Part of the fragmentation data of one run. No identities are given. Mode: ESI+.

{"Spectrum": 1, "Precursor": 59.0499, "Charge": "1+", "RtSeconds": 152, "peak_list": [[40.0281, 1], [40.4937, 11], [40.5231, 2], [40.9898, 1], [41.0408, 10], [42.0401, 2], [43.0191, 4], [59.0500, 100]]}

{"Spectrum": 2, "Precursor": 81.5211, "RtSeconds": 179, "peak_list": [[42.0347, 100], [43.0184, 5], [43.0514, 4], [53.0194, 5]]}

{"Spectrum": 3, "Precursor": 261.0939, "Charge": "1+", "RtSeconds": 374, "peak_list": [[45.0316, 2], [87.0047, 11], [95.9959, 7], [98.9698, 3], [99.0259, 2], [99.9884, 2], [100.9912, 10], [114.9669, 11], [115.9950, 7], [138.9955, 5], [145.0042, 3], [146.9734, 4], [174.9896, 4], [190.9817, 3], [198.9726, 2], [200.9689, 2], [232.9929, 5], [261.0955, 100]]}

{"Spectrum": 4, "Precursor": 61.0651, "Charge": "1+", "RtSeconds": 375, "peak_list": [[41.0384, 33], [43.0229, 11], [43.0551, 100], [43.0989, 7], [43.1124, 4], [43.1438, 4], [43.2660, 7], [44.0123, 35], [44.0496, 5], [44.3728, 4], [45.0176, 17], [47.3487, 5]]}

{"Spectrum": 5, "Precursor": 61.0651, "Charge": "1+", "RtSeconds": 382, "peak_list": [[40.4931, 78], [40.5449, 5], [41.0375, 24], [43.0535, 100], [43.0774, 10], [43.1084, 6], [44.0500, 8]]}

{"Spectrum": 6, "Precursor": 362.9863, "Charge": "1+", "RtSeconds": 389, "peak_list": [[56.9614, 11], [86.9758, 11], [98.9741, 51], [114.9713, 55], [115.9783, 14], [156.9795, 100], [157.9717, 29], [174.9909, 100], [175.9985, 8], [190.9867, 38], [200.9766, 21], [216.9948, 15], [232.9970, 87], [233.0686, 8], [233.9988, 16], [258.9807, 9], [276.9823, 12], [284.9654, 8]]}

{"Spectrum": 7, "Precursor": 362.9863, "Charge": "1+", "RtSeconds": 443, "peak_list": [[97.1000, 5], [98.9712, 27], [99.9721, 6], [114.9687, 100], [115.0265, 7], [128.9850, 20], [138.9993, 6], [156.9799, 71], [157.9695, 26], [159.9944, 8], [174.9900, 86], [190.9857, 37], [200.9656, 22], [202.0420, 6], [214.9774, 15], [216.9966, 13], [232.9976, 70], [358.9279, 9]]}

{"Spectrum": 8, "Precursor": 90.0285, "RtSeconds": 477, "peak_list": [[43.0195, 32], [44.0451, 9], [49.0028, 100], [49.0642, 4], [50.9908, 14], [55.0553, 10], [55.0739, 5], [56.9673, 9], [58.0358, 9], [58.9663, 5], [62.0128, 10], [68.9928, 64], [69.9935, 21], [73.0615, 7], [77.0410, 6], [81.9387, 13]]}

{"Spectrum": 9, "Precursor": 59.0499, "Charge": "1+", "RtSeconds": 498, "peak_list": [[40.4941, 13], [41.0389, 14], [41.3491, 2], [43.0165, 1], [43.0597, 1], [44.0120, 3], [59.0491, 100]]}

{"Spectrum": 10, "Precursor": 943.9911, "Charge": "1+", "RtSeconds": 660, "peak_list": [[44.0340, 4], [132.1460, 3], [284.8016, 4], [293.7261, 3], [526.4307, 3], [555.2958, 3], [561.9201, 5], [565.6317, 4], [570.1520, 3], [663.1680, 3], [733.9686, 4], [808.0186, 4], [835.7441, 4], [849.3490, 3], [853.1420, 3], [860.7130, 4], [869.0350, 4], [943.9830, 100]]}

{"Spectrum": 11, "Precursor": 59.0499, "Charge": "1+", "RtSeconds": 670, "peak_list": [[40.4957, 9], [41.0406, 22], [42.0357, 20], [43.0198, 8], [43.0549, 9], [43.0910, 1], [44.0211, 3], [57.2460, 1], [59.0490, 100]]}

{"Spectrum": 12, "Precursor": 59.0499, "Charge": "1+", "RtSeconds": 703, "peak_list": [[40.4946, 8], [41.0387, 15], [41.0960, 1], [43.0150, 1], [44.0153, 1], [49.9941, 1], [59.0492, 100]]}

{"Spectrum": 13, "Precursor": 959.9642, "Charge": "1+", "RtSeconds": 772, "peak_list": [[40.9621, 100], [40.9981, 5], [165.1028, 7], [210.2021, 12], [230.1790, 5], [305.0868, 5], [367.3259, 5], [374.1385, 5], [404.7363, 6], [477.1901, 5], [502.9899, 5], [592.9260, 8], [623.4712, 6], [661.6277, 12], [684.9294, 5], [698.8516, 5], [749.1989, 6], [749.4742, 5]]}

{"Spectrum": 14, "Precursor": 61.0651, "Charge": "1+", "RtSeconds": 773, "peak_list": [[40.4932, 86], [40.5200, 20], [42.0330, 18], [43.0520, 100], [43.1596, 6], [44.0537, 32], [44.3554, 8], [57.0367, 6], [59.2548, 11]]}

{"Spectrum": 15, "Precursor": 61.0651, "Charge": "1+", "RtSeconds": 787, "peak_list": [[40.4953, 100], [40.7930, 5], [41.7379, 6], [42.9263, 6], [43.0556, 89], [43.1175, 4], [43.6924, 5], [44.0126, 50], [44.5179, 10]]}

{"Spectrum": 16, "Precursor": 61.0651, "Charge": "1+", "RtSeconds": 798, "peak_list": [[40.4938, 81], [40.5508, 6], [41.0396, 18], [43.0544, 100], [43.0988, 5], [43.1232, 6], [44.0161, 65], [47.0140, 7], [53.5300, 6]]}

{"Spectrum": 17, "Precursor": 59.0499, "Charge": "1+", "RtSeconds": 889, "peak_list": [[40.4960, 17], [40.9938, 2], [41.0395, 12], [42.0338, 1], [59.0507, 100]]}

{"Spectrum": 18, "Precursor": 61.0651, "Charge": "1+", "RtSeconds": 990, "peak_list": [[40.4948, 100], [40.7399, 9], [41.0381, 64], [43.0526, 29], [43.1994, 15], [44.0120, 16]]}

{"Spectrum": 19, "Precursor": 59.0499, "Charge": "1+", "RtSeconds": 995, "peak_list": [[40.4960, 16], [40.5375, 1], [41.0395, 11], [42.0312, 1], [43.0185, 1], [43.0555, 2], [59.0491, 100]]}

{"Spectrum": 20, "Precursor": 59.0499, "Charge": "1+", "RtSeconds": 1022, "peak_list": [[40.4937, 13], [40.9958, 2], [41.0381, 16], [42.0361, 6], [42.0796, 1], [42.3168, 2], [43.0559, 2], [59.0491, 100]]}

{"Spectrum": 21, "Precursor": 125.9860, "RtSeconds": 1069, "peak_list": [[40.9694, 12], [42.0394, 10], [43.0164, 13], [45.0329, 8], [47.0527, 12], [49.0007, 10], [56.9684, 10], [58.9679, 8], [64.0069, 16], [68.9942, 10], [70.9680, 8], [78.0184, 11], [81.0656, 7], [84.9603, 100], [85.0101, 9], [96.9563, 6], [97.0318, 8], [116.9308, 6]]}

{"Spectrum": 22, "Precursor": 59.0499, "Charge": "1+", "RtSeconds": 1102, "peak_list": [[40.4928, 12], [41.0398, 8], [42.0334, 3], [43.0160, 1], [43.0563, 2], [44.0137, 2], [44.0314, 1], [59.0498, 100]]}

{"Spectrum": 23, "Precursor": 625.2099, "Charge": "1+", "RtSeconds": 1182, "peak_list": [[146.0617, 5], [163.0359, 2], [181.0450, 3], [185.0365, 2], [188.0698, 31], [189.0731, 2], [201.0468, 2], [205.0467, 5], [205.0966, 8], [211.0541, 2], [269.0791, 2], [323.1095, 4], [324.1059, 3], [325.1140, 2], [349.0793, 2], [381.1182, 2], [465.0720, 2], [625.2074, 100]]}

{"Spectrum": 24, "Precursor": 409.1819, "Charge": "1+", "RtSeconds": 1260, "peak_list": [[56.0528, 1], [57.0319, 1], [72.0811, 5], [92.0566, 1], [135.0755, 1], [201.0344, 2], [203.0461, 4], [204.0667, 1], [231.1218, 2], [249.1104, 3], [249.1450, 2], [250.0701, 2], [255.0775, 1], [269.0467, 2], [306.1156, 1], [328.1734, 1], [383.1343, 1], [409.1814, 100]]}

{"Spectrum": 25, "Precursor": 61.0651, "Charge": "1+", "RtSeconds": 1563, "peak_list": [[40.4958, 74], [40.6811, 5], [41.0362, 33], [41.2432, 6], [43.0181, 9], [43.0533, 100], [43.1935, 7], [44.0098, 7], [44.0309, 5]]}

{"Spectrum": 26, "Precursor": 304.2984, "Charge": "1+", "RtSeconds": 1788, "peak_list": [[55.0561, 3], [58.0665, 14], [91.0547, 22], [92.0554, 3], [212.2387, 30], [213.2401, 2], [304.2985, 100]]}

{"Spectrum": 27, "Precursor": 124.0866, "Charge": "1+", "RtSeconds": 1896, "peak_list": [[42.0349, 100], [43.0508, 4], [77.0367, 7], [79.0470, 5], [83.0628, 8], [84.0504, 5], [84.9628, 6], [98.9575, 7], [124.0865, 93]]}

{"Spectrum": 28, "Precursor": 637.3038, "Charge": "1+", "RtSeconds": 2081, "peak_list": [[337.0167, 11], [393.0795, 15], [525.1810, 36], [526.1813, 12], [581.2435, 100], [582.2450, 46], [583.2485, 5], [596.2582, 5], [637.3016, 21]]}

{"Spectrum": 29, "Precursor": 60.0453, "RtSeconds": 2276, "peak_list": [[43.0183, 100], [43.0747, 5], [43.8409, 4], [44.0492, 11], [60.0463, 98]]}

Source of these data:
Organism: Fraxinus excelsior
Instrument: 6520 Q-TOF LC/MS (Agilent)
Run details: genotype: tree genotype C; extract: 80% methanol; health: low susceptibility to ash dieback (tolerant); material: leaf
Dataset: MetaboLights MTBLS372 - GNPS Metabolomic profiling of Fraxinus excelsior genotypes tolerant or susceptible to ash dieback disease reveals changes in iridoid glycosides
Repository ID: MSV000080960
